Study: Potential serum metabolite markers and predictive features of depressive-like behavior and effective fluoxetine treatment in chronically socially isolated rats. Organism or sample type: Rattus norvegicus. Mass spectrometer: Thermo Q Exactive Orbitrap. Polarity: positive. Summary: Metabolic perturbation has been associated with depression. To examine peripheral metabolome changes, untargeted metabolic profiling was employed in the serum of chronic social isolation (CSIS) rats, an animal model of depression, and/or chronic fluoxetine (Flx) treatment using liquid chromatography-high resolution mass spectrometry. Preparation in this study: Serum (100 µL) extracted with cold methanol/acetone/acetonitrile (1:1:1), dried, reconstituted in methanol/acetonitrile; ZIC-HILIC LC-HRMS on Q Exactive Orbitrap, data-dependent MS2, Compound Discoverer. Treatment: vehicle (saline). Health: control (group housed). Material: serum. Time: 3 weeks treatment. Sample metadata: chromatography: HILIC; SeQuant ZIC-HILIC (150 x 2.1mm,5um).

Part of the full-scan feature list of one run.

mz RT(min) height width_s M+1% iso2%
165.112 20.52 2.2e4 166 - -
132.102 20.57 6.7e5 86 - -
83.040 20.57 4.4e4 46 - -
118.122 20.57 2.0e4 43 - -
188.128 20.57 1.9e4 278 - -
123.055 20.63 6.4e5 13 - -
208.133 20.63 2.1e4 109 - -
83.068 20.79 7.5e4 13 - -
146.165 20.85 6.2e5 103 - -
274.139 20.85 4.4e4 30 - -
123.055 20.90 7.1e5 17 - -
84.057 20.90 4.3e5 23 - -
130.086 20.90 3.3e5 43 - -
60.056 20.90 3.2e5 43 - -
124.039 20.90 2.0e5 331 - -
238.109 20.90 5.1e4 116 - -
251.185 20.90 4.8e4 119 - -
180.065 20.90 3.5e4 50 - -
139.086 20.90 3.2e4 208 - -
100.079 20.90 2.8e4 116 - -
222.148 20.90 2.4e4 423 - -
95.060 20.96 1.6e6 36 - -
114.091 20.96 3.2e5 36 - -
151.096 20.96 2.3e5 539 - -
168.038 20.96 1.4e5 741 - -
89.071 20.96 7.5e4 592 - -
228.232 20.96 5.4e4 384 - -
209.138 20.96 4.8e4 712 - -
71.013 20.96 2.0e4 198 - -
332.947 20.96 2.0e4 96 - -
64.016 21.01 9.0e5 99 - -
83.069 21.01 7.1e4 13 - -
218.161 21.01 5.2e4 17 - -
265.175 21.01 4.5e4 27 - -
238.081 21.01 2.0e4 17 - -
164.066 21.01 2.0e4 155 - -
104.107 21.18 1.5e6 26 - -
90.091 21.18 6.0e5 17 - -
83.080 21.18 3.6e4 89 - -
123.091 21.18 2.6e4 26 - -
304.174 21.18 2.2e4 178 - -
88.075 21.23 1.1e6 26 - -
141.113 21.23 2.8e5 73 - -
160.181 21.23 6.4e4 208 - -
115.094 21.23 2.4e4 367 - -
123.055 21.29 6.6e5 26 - -
135.003 21.29 1.2e5 103 - -
206.073 21.29 2.1e4 76 - -
72.081 21.34 1.0e6 10 13 -
83.045 21.34 2.3e4 53 - -
83.040 21.40 3.9e4 63 - -
388.341 21.40 3.4e4 169 - -
146.117 21.40 2.4e4 79 - -
270.977 21.40 2.0e4 93 - -
95.060 21.45 1.5e6 20 - -
60.056 21.45 2.9e5 13 - -
355.154 21.45 9.5e4 30 - -
193.143 21.45 2.0e4 76 - -
786.597 21.45 2.0e4 69 - -
172.133 21.68 2.1e4 288 - -
153.102 21.68 2.0e4 112 - -
123.055 21.73 6.7e5 17 - -
130.086 21.73 3.3e5 40 - -
100.072 21.73 3.1e4 311 - -
225.196 21.73 2.3e4 295 - -
95.060 21.84 1.6e6 17 - -
84.081 21.84 9.3e5 60 - -
90.091 21.84 7.1e5 40 - -
60.056 21.84 3.0e5 23 - -
60.045 21.84 2.7e5 152 - -
61.029 21.84 2.1e5 162 - -
212.149 21.84 8.2e4 675 - -
83.041 21.84 2.5e4 43 - -
68.049 21.84 1.9e4 112 - -
114.091 21.90 2.8e5 103 - -
82.048 21.90 2.1e5 96 - -
97.039 21.90 6.5e4 806 - -
107.967 21.90 3.6e4 129 - -
172.058 21.90 2.0e4 109 - -
104.107 22.01 1.5e6 30 - -
83.052 22.06 6.6e4 43 - -
174.135 22.12 2.0e5 20 - -
114.055 22.12 1.8e5 16 - -
187.126 22.17 2.0e4 252 - -
128.107 22.23 1.2e5 225 - -
100.079 22.23 5.1e4 30 - -
83.081 22.23 3.1e4 106 - -
131.533 22.28 8.5e4 23 - -
100.072 22.28 6.7e4 33 - -
140.995 22.28 5.0e4 23 - -
98.961 22.28 4.1e4 23 - -
215.983 22.28 3.5e4 23 - -
143.958 22.28 2.8e4 23 - -
139.988 22.34 1.3e6 23 4 37
184.985 22.34 8.7e5 23 5 41
199.001 22.34 7.9e5 23 6 41
181.014 22.34 7.2e5 23 8 35
226.012 22.34 4.1e5 23 7 48
141.113 22.34 2.6e5 17 - -
182.022 22.34 8.0e4 23 - -
